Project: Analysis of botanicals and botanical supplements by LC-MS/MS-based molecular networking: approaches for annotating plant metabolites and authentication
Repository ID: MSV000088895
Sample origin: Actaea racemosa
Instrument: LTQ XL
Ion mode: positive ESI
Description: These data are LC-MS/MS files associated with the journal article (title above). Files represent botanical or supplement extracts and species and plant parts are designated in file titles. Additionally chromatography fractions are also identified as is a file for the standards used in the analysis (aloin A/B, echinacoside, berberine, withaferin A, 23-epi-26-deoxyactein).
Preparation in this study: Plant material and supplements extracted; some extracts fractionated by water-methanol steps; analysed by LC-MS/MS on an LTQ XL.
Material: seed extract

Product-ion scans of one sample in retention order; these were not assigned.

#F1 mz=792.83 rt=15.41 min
Abundant (> 50 %) at m/z 748.54, 774.71.
Less abundant (10–50 %) at m/z 244.20, 262.15, 417.52, 435.50, 452.84, 453.60, 513.78, 732.57, 749.58.
Low abundance (≤ 10 %) at m/z 237.31, 263.08, 293.51, 323.54, 349.97, 363.43, 379.57, 381.32, 397.25, 471.45, 612.51, 618.49, 674.78, 676.64, 688.79, 751.46, 756.74.

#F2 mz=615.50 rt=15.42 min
Abundant (> 50 %) at m/z 447.50, 465.43, 483.53, 597.41.
Less abundant (10–50 %) at m/z 303.23, 321.27, 331.21, 349.29, 367.37, 375.41, 393.48, 401.54, 411.52, 419.52, 429.45, 525.37, 543.49, 579.54.
Low abundance (≤ 10 %) at m/z 221.16, 261.12, 263.25, 347.50, 361.29, 373.61, 379.21, 397.33, 407.49, 499.39.

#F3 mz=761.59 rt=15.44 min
Abundant (> 50 %) at m/z 717.65, 743.66.
Less abundant (10–50 %) at m/z 525.55, 543.40, 699.69.
Low abundance (≤ 10 %) at m/z 259.16, 465.62, 507.45, 639.69, 657.59, 665.43, 675.68, 683.56, 701.57, 725.64.

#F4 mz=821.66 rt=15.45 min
Abundant (> 50 %) at m/z 777.66, 803.62.
Less abundant (10–50 %) at m/z 705.61, 759.68.
Low abundance (≤ 10 %) at m/z 585.55, 659.69, 699.66, 703.29, 717.51, 763.72, 785.61.

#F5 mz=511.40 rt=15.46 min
Abundant (> 50 %) at m/z 433.54, 451.53, 493.42.
Less abundant (10–50 %) at m/z 397.47, 415.38.
Low abundance (≤ 10 %) at m/z 255.21, 285.33, 289.18, 335.51, 337.35, 339.48, 343.38, 353.15, 361.36, 363.26, 373.16, 377.46, 379.41, 381.63, 387.48, 393.27, 395.57, 405.50, 423.37, 469.61, 475.40, 483.53, 511.51.

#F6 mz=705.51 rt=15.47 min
Abundant (> 50 %) at m/z 471.28.
Less abundant (10–50 %) at m/z 347.18, 453.17, 469.57, 487.53, 687.59.
Low abundance (≤ 10 %) at m/z 275.19, 305.24, 348.25, 365.39, 379.23, 381.15, 393.49, 411.36, 435.32, 451.58, 472.22, 484.49, 525.41, 543.32, 615.63, 633.46, 645.56, 647.57, 661.53, 669.60, 690.47, 705.40.

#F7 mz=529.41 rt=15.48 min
Abundant (> 50 %) at m/z 451.46, 469.49, 511.41.
Less abundant (10–50 %) at m/z 397.39, 415.46, 433.32, 487.77, 493.47.
Low abundance (≤ 10 %) at m/z 227.05, 293.29, 301.28, 335.32, 349.32, 361.29, 379.39, 395.29, 441.56, 471.07.

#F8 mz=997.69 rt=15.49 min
Abundant (> 50 %) at m/z 407.35, 467.28, 527.38, 835.68, 997.74.
Less abundant (10–50 %) at m/z 365.35, 437.33, 509.40, 836.68, 909.81, 925.64, 926.74, 939.72.
Low abundance (≤ 10 %) at m/z 305.16, 347.16, 468.57, 525.25, 528.25, 763.47, 897.64, 898.96, 953.53, 961.33, 962.01, 979.77.

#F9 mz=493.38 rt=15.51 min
Abundant (> 50 %) at m/z 433.43.
Less abundant (10–50 %) at m/z 379.42, 415.52, 475.50.
Low abundance (≤ 10 %) at m/z 265.35, 267.34, 289.40, 307.26, 309.29, 317.44, 331.40, 335.35, 345.52, 351.48, 359.61, 361.41, 373.35, 375.06, 377.37, 387.46, 397.38, 405.44, 451.62.

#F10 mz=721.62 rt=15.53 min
Abundant (> 50 %) at m/z 631.43, 703.63.
Less abundant (10–50 %) at m/z 661.61.
Low abundance (≤ 10 %) at m/z 219.06, 395.28, 413.45, 431.36, 467.44, 485.49, 559.46, 613.43, 660.61, 663.49, 685.59, 691.57.

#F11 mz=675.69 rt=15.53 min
Abundant (> 50 %) at m/z 657.60.
Less abundant (10–50 %) at m/z 427.42, 631.60, 658.56.
Low abundance (≤ 10 %) at m/z 373.35, 411.38, 428.48, 455.43, 456.47, 525.62, 543.46, 544.60, 559.67, 585.60, 599.58, 617.52, 632.73, 639.51, 645.61, 647.48, 660.49, 675.64.

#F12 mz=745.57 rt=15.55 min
Abundant (> 50 %) at m/z 701.50, 727.63.
Less abundant (10–50 %) at m/z 509.47, 641.52, 685.65.
Low abundance (≤ 10 %) at m/z 389.04, 393.44, 413.44, 431.46, 449.56, 467.57, 491.62, 527.59, 581.52, 585.50, 611.53, 623.50, 649.19, 659.43, 667.47, 683.67, 687.71, 709.58, 745.69.

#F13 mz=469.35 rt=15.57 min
Abundant (> 50 %) at m/z 451.40.
Less abundant (10–50 %) at m/z 333.12, 397.53, 433.45.
Low abundance (≤ 10 %) at m/z 237.25, 273.24, 307.22, 329.67, 335.39, 339.52, 343.46, 347.27, 353.21, 361.60, 367.25, 377.46, 379.46, 381.31, 387.49, 393.71, 395.40, 399.40, 405.83, 415.46, 425.23, 439.11, 441.36, 460.60.

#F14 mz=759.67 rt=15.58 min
Abundant (> 50 %) at m/z 741.61.
Less abundant (10–50 %) at m/z 541.53, 697.57, 715.59.
Low abundance (≤ 10 %) at m/z 523.58, 637.47, 655.56, 657.68, 673.78, 699.73, 742.64.

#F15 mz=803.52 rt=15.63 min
Abundant (> 50 %) at m/z 585.56, 759.58.
Less abundant (10–50 %) at m/z 699.72, 741.70, 785.58.
Low abundance (≤ 10 %) at m/z 525.52, 567.44, 641.64, 681.65, 717.60, 725.68, 743.55.

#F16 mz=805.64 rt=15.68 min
Abundant (> 50 %) at m/z 787.53.
Less abundant (10–50 %) at m/z 743.69, 761.67.
Low abundance (≤ 10 %) at m/z 551.68, 569.60, 587.65, 683.70, 701.63, 727.68, 745.69, 761.01.

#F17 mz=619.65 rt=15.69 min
Abundant (> 50 %) at m/z 433.48, 451.59, 529.48, 561.51, 583.48, 601.66.
Less abundant (10–50 %) at m/z 397.41, 415.43, 469.55, 487.55, 543.59.
Low abundance (≤ 10 %) at m/z 187.12, 201.24, 241.36, 271.34, 289.31, 293.25, 347.45, 363.36, 379.32, 381.50, 393.24, 411.44, 457.34, 501.45, 565.27, 584.28, 608.20.

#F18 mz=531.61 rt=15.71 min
Abundant (> 50 %) at m/z 351.38.
Less abundant (10–50 %) at m/z 352.47, 369.38.
Low abundance (≤ 10 %) at m/z 202.99, 399.39, 411.46, 435.49, 453.36, 471.49, 495.46, 513.50.

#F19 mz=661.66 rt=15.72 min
Abundant (> 50 %) at m/z 601.49.
Less abundant (10–50 %) at m/z 415.47, 433.47, 451.41, 493.43, 643.46.
Low abundance (≤ 10 %) at m/z 283.23, 293.31, 359.44, 377.52, 397.49, 469.47, 475.47, 511.46, 547.59, 583.67, 625.38, 631.61, 661.85.

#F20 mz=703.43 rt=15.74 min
Abundant (> 50 %) at m/z 659.65.
Less abundant (10–50 %) at m/z 413.51, 449.50, 467.52, 631.65, 643.64, 685.57.
Low abundance (≤ 10 %) at m/z 309.38, 317.28, 323.36, 345.45, 359.34, 377.34, 379.41, 391.47, 395.38, 409.56, 431.49, 485.50, 541.38, 579.69, 599.43, 613.56, 617.62, 641.57, 645.63, 667.46, 684.94.

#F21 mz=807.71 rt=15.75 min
Abundant (> 50 %) at m/z 789.79.
Less abundant (10–50 %) at m/z 745.70, 763.63, 789.17.
Low abundance (≤ 10 %) at m/z 552.53, 571.69, 589.59, 685.70, 703.60, 729.61, 744.91, 762.65, 787.66.

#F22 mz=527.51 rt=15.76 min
Abundant (> 50 %) at m/z 509.49.
Less abundant (10–50 %) at m/z 395.45, 431.36, 449.52, 467.46, 491.40.
Low abundance (≤ 10 %) at m/z 265.31, 283.28, 307.14, 333.37, 347.27, 351.30, 359.31, 377.53, 403.54, 409.42, 413.52, 415.54, 421.42, 448.89.

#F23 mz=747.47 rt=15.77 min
Abundant (> 50 %) at m/z 687.61.
Less abundant (10–50 %) at m/z 433.61, 451.51, 469.48, 511.36, 529.56, 703.62, 729.54.
Low abundance (≤ 10 %) at m/z 397.60, 415.40, 432.99, 493.51, 643.63, 669.56, 685.56, 689.72, 711.54, 717.67.

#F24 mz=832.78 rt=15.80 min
Abundant (> 50 %) at m/z 772.78, 814.65.
Less abundant (10–50 %) at m/z 286.24, 304.16, 728.63, 754.69, 773.72, 788.63, 796.65, 803.73.
Low abundance (≤ 10 %) at m/z 363.26, 431.34, 450.50, 558.83, 614.60, 653.26, 715.68, 747.00, 751.80, 755.77, 756.62, 761.56, 770.54, 774.43, 787.29, 813.41, 815.89, 816.72.

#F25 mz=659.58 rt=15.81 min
Abundant (> 50 %) at m/z 599.50, 641.59.
Less abundant (10–50 %) at m/z 413.54, 431.40, 449.47, 467.63, 491.54, 509.58, 527.39, 543.47, 581.57, 601.56, 623.06, 623.69, 629.68.
Low abundance (≤ 10 %) at m/z 241.23, 323.38, 351.34, 377.44, 393.34, 401.39, 501.47, 517.53, 563.64, 571.63, 627.47, 644.51, 659.82.

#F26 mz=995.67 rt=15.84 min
Abundant (> 50 %) at m/z 467.47, 527.39, 833.70, 995.82.
Less abundant (10–50 %) at m/z 365.40, 407.35, 437.32, 834.66, 893.79, 909.79, 923.76, 967.81, 977.76.
Low abundance (≤ 10 %) at m/z 305.29, 346.99, 468.38, 491.19, 509.15, 528.46, 701.51, 761.62, 783.62, 805.59, 815.73, 823.82, 846.09, 952.00, 979.04.

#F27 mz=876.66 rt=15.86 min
Abundant (> 50 %) at m/z 832.72.
Less abundant (10–50 %) at m/z 304.28, 348.38, 772.65, 790.83.
Low abundance (≤ 10 %) at m/z 286.16, 330.03, 332.40, 385.47, 433.61, 445.38, 451.44, 487.54, 529.63, 687.16, 697.82, 714.61, 719.89, 744.59, 754.72, 798.38, 814.68, 816.63, 829.10, 840.43, 847.38, 858.42, 859.03.

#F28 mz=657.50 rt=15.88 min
Abundant (> 50 %) at m/z 507.57, 525.54, 541.53, 625.43, 627.64, 639.69, 642.49, 657.66.
Less abundant (10–50 %) at m/z 493.70, 523.49, 567.55, 585.56, 597.52, 599.62, 609.56, 613.75, 639.08.
Low abundance (≤ 10 %) at m/z 383.46, 459.59, 483.16, 508.61, 509.58, 526.53, 537.86, 603.71, 626.73, 629.55, 643.50.

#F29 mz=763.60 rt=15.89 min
Abundant (> 50 %) at m/z 719.62, 745.56.
Less abundant (10–50 %) at m/z 527.60, 545.62, 659.59, 687.61, 701.59, 703.58, 705.72.
Low abundance (≤ 10 %) at m/z 449.59, 509.45, 601.62, 641.67, 643.49, 661.49, 669.61, 677.67, 683.54, 685.37, 717.63, 727.54.

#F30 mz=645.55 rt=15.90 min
Abundant (> 50 %) at m/z 567.50, 585.59.
Less abundant (10–50 %) at m/z 399.30, 400.42, 417.49, 430.33, 435.55, 453.48, 531.62, 627.62.
Low abundance (≤ 10 %) at m/z 213.24, 337.41, 381.45, 513.50, 520.71, 529.63, 549.45, 573.70, 587.58, 613.53, 615.69.

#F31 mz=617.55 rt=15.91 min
Abundant (> 50 %) at m/z 449.53, 467.38, 485.37, 527.44, 599.57.
Less abundant (10–50 %) at m/z 309.39, 365.32, 369.45, 377.39, 379.28, 383.51, 395.45, 413.53, 431.44, 581.56.
Low abundance (≤ 10 %) at m/z 241.13, 265.44, 287.37, 291.45, 307.42, 319.34, 331.37, 333.34, 337.30, 351.29, 361.37, 397.46, 459.43.

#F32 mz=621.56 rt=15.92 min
Abundant (> 50 %) at m/z 381.36, 435.48, 453.51, 549.52.
Less abundant (10–50 %) at m/z 253.20, 271.30, 289.32, 363.42, 377.50, 395.49, 399.40, 417.56, 585.66, 603.62.
Low abundance (≤ 10 %) at m/z 195.12, 197.13, 251.32, 265.48, 309.15, 345.30, 347.47, 349.63, 355.46, 359.45, 365.39, 413.34, 471.61, 531.46.

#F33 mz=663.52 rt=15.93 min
Abundant (> 50 %) at m/z 603.51.
Less abundant (10–50 %) at m/z 434.81, 435.55, 453.46, 549.47, 585.56, 645.41.
Low abundance (≤ 10 %) at m/z 243.31, 261.42, 271.35, 287.29, 289.27, 329.75, 331.50, 383.54, 417.47, 451.21, 452.30, 471.59, 476.42, 495.55, 501.47, 544.53, 560.17, 567.64, 608.02, 633.45, 646.07.

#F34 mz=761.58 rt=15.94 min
Abundant (> 50 %) at m/z 703.57, 717.72, 743.60.
Less abundant (10–50 %) at m/z 525.51, 543.61, 657.61, 699.70, 701.65.
Low abundance (≤ 10 %) at m/z 507.37, 639.46, 641.59, 643.66, 675.72, 717.03, 725.58.

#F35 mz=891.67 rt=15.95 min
Abundant (> 50 %) at m/z 803.74, 847.70.
Less abundant (10–50 %) at m/z 569.59, 587.61, 743.55, 787.69, 829.66, 831.66, 873.64.
Low abundance (≤ 10 %) at m/z 509.62, 527.53, 673.62, 683.62, 725.67, 761.51, 769.62, 773.63, 785.77, 805.75, 813.59, 855.58.

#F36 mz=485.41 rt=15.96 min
Abundant (> 50 %) at m/z 467.53.
Less abundant (10–50 %) at m/z 309.30, 395.43, 443.98, 449.47.
Low abundance (≤ 10 %) at m/z 283.29, 293.36, 311.40, 337.40, 347.42, 349.35, 351.32, 353.36, 355.37, 365.37, 367.28, 377.40, 379.48, 383.29, 391.48, 409.48, 413.47, 425.14, 431.46, 439.72, 447.58.

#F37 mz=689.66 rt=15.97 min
Abundant (> 50 %) at m/z 573.45, 615.50, 631.54, 671.59.
Less abundant (10–50 %) at m/z 453.37, 509.49, 527.43, 574.59, 585.68, 630.53, 675.83, 689.71.
Low abundance (≤ 10 %) at m/z 399.36, 439.09, 455.24, 471.63, 508.41, 526.60, 557.52, 601.43, 629.58, 632.54, 645.43, 657.84, 659.47, 665.44, 670.10, 672.47.

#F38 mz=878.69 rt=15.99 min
Abundant (> 50 %) at m/z 834.72.
Less abundant (10–50 %) at m/z 304.21, 330.26, 348.29, 435.53, 453.43, 774.68, 818.55, 860.77.
Low abundance (≤ 10 %) at m/z 286.20, 321.31, 331.53, 353.54, 365.27, 379.42, 399.44, 417.50, 495.43, 513.35, 651.61, 716.65, 782.65, 792.78, 805.61, 811.95, 816.71, 842.53, 848.96.

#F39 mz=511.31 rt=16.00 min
Abundant (> 50 %) at m/z 433.49, 451.52, 493.46.
Less abundant (10–50 %) at m/z 379.41, 397.42, 415.55.
Low abundance (≤ 10 %) at m/z 189.19, 217.01, 249.38, 255.22, 265.45, 267.30, 285.32, 293.11, 333.34, 359.46, 361.38, 369.57, 375.40, 377.44, 393.51, 395.32, 405.52, 423.56, 453.51, 469.47, 475.42, 483.23.

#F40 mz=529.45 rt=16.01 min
Abundant (> 50 %) at m/z 451.36, 469.45, 511.45.
Less abundant (10–50 %) at m/z 349.32, 379.47, 397.50, 415.48, 433.53, 487.85, 493.50, 499.45.
Low abundance (≤ 10 %) at m/z 203.10, 239.00, 257.39, 292.97, 307.41, 319.35, 353.47, 361.44, 367.44, 405.51, 471.32, 475.71, 486.80, 500.63, 505.69, 519.92, 521.80.

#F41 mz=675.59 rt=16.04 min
Abundant (> 50 %) at m/z 430.25, 617.58, 657.56.
Less abundant (10–50 %) at m/z 495.46, 559.44.
Low abundance (≤ 10 %) at m/z 347.28, 351.42, 417.67, 435.32, 447.48, 453.42, 513.47, 525.44, 543.56, 560.46, 587.59, 599.52, 603.41, 607.93, 613.76, 615.50, 639.60, 646.92, 658.47, 675.77.

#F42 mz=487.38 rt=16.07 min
Abundant (> 50 %) at m/z 446.01, 469.45.
Less abundant (10–50 %) at m/z 397.45, 415.48, 451.53.
Low abundance (≤ 10 %) at m/z 273.39, 285.50, 311.38, 363.46, 367.25, 379.34, 391.21, 393.49, 411.40, 433.44, 463.20, 464.03, 478.14.

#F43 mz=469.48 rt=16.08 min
Abundant (> 50 %) at m/z 451.51.
Less abundant (10–50 %) at m/z 397.50, 433.51.
Low abundance (≤ 10 %) at m/z 237.33, 249.42, 255.30, 275.21, 287.44, 321.39, 325.43, 327.33, 335.27, 337.23, 351.39, 355.62, 363.56, 367.37, 377.47, 379.35, 381.45, 387.53, 393.42, 395.34, 415.52, 421.70, 423.59, 441.58.

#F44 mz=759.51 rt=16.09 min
Abundant (> 50 %) at m/z 715.57.
Less abundant (10–50 %) at m/z 513.50, 541.50, 699.51, 701.64.
Low abundance (≤ 10 %) at m/z 225.16, 655.58, 671.65, 673.54, 741.58.

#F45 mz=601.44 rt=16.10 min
Abundant (> 50 %) at m/z 433.54, 451.41, 469.49, 583.53.
Less abundant (10–50 %) at m/z 251.19, 269.31, 287.29, 293.36, 317.26, 335.44, 361.44, 363.44, 379.29, 381.43, 395.45, 397.36, 399.37, 415.54, 423.64, 435.31, 565.59.
Low abundance (≤ 10 %) at m/z 237.37, 307.22, 311.29, 353.28, 387.33, 405.47, 541.44.

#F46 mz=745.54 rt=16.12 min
Abundant (> 50 %) at m/z 727.58.
Less abundant (10–50 %) at m/z 527.51, 641.51, 683.61, 685.61, 701.66.
Low abundance (≤ 10 %) at m/z 431.36, 449.51, 491.51, 509.46, 623.56, 631.62, 649.49, 659.63, 667.64, 709.52, 745.71.

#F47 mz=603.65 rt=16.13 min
Abundant (> 50 %) at m/z 435.50, 453.47, 471.57, 585.59.
Less abundant (10–50 %) at m/z 208.96, 253.19, 269.44, 271.36, 289.35, 337.45, 347.17, 355.46, 363.51, 364.39, 365.48, 381.40, 382.27, 383.45, 398.58, 399.37, 417.58, 433.41, 434.43, 452.76, 470.45, 477.49, 567.60.
Low abundance (≤ 10 %) at m/z 313.24.

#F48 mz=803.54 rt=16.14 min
Abundant (> 50 %) at m/z 585.52, 759.57.
Less abundant (10–50 %) at m/z 567.60, 699.54, 741.56, 743.66, 785.68.
Low abundance (≤ 10 %) at m/z 525.70, 681.65, 717.75.

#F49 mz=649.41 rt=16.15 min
Abundant (> 50 %) at m/z 395.53, 433.46, 469.42, 487.59, 631.53.
Less abundant (10–50 %) at m/z 227.40, 257.33, 339.60, 377.31, 413.38, 421.54, 451.62, 456.87, 495.52, 501.44, 589.23, 619.82.
Low abundance (≤ 10 %) at m/z 259.35, 293.13, 347.48, 518.05, 575.40, 577.73, 579.75, 587.67, 595.59, 605.58, 613.38.

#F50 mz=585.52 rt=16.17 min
Abundant (> 50 %) at m/z 453.50, 525.66.
Less abundant (10–50 %) at m/z 435.39, 567.58.
Low abundance (≤ 10 %) at m/z 199.14, 201.17, 211.26, 219.03, 239.18, 241.21, 247.21, 307.28, 337.43, 347.54, 365.33, 373.52, 399.59, 407.49, 417.50, 423.53, 425.43, 467.46, 507.50, 513.74, 527.44, 549.57, 557.65, 576.58.

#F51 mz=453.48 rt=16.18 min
Abundant (> 50 %) at m/z 435.43.
Less abundant (10–50 %) at m/z 253.23, 365.36, 417.43.
Low abundance (≤ 10 %) at m/z 158.95, 170.92, 183.19, 197.13, 201.14, 215.26, 271.16, 291.24, 295.29, 319.40, 321.42, 337.34, 339.35, 345.42, 347.31, 349.49, 363.33, 379.41, 381.44, 383.44, 397.42, 399.54, 407.47, 425.54.
